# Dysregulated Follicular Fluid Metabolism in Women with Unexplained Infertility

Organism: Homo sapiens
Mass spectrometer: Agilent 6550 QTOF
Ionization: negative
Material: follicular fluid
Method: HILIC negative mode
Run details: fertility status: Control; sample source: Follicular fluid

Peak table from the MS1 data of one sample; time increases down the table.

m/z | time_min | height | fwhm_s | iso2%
265.8485 | 2.99 | 9.6e2 | 34 | -
180.9208 | 2.99 | 6.8e2 | 22 | -
279.8577 | 2.99 | 6.3e2 | 14 | -
342.9690 | 2.99 | 5.1e2 | 79 | -
252.8939 | 2.99 | 4.4e2 | 15 | -
218.9050 | 2.99 | 4.4e2 | 13 | -
288.9409 | 2.99 | 4.3e2 | 13 | -
137.8737 | 2.99 | 3.2e2 | 12 | -
218.8075 | 3.01 | 8.3e2 | 57 | -
161.9275 | 3.01 | 6.6e2 | 12 | -
328.7260 | 3.01 | 6.3e2 | 32 | -
278.9162 | 3.01 | 6.2e2 | 8 | -
215.8672 | 3.01 | 6.0e2 | 62 | -
317.8281 | 3.01 | 4.5e2 | 20 | -
256.9515 | 3.01 | 4.1e2 | 11 | -
307.8181 | 3.01 | 4.1e2 | 19 | -
326.7543 | 3.01 | 4.0e2 | 24 | -
342.8168 | 3.01 | 3.8e2 | 13 | -
308.8219 | 3.02 | 5.0e2 | 13 | -
334.7195 | 3.02 | 4.4e2 | 18 | -
114.9370 | 3.04 | 8.9e2 | 39 | -
298.7997 | 3.04 | 7.4e2 | 9 | -
192.8868 | 3.04 | 6.9e2 | 21 | -
116.9254 | 3.04 | 6.9e2 | 12 | -
176.9615 | 3.04 | 6.4e2 | 27 | -
264.8413 | 3.04 | 6.0e2 | 11 | -
292.7535 | 3.04 | 5.9e2 | 16 | -
236.8284 | 3.04 | 4.2e2 | 14 | -
179.0550 | 3.04 | 4.0e2 | 23 | -
324.7263 | 3.04 | 3.6e2 | 21 | -
228.8490 | 3.06 | 8.0e2 | 61 | -
154.9742 | 3.06 | 6.2e2 | 10 | -
294.7488 | 3.06 | 6.1e2 | 12 | -
184.9441 | 3.06 | 5.9e2 | 13 | -
241.8900 | 3.06 | 5.1e2 | 18 | -
261.8079 | 3.06 | 5.1e2 | 16 | -
337.9091 | 3.06 | 5.1e2 | 46 | -
394.7219 | 3.06 | 4.1e2 | 37 | -
396.7947 | 3.06 | 3.8e2 | 16 | -
170.9440 | 3.06 | 3.8e2 | 36 | -
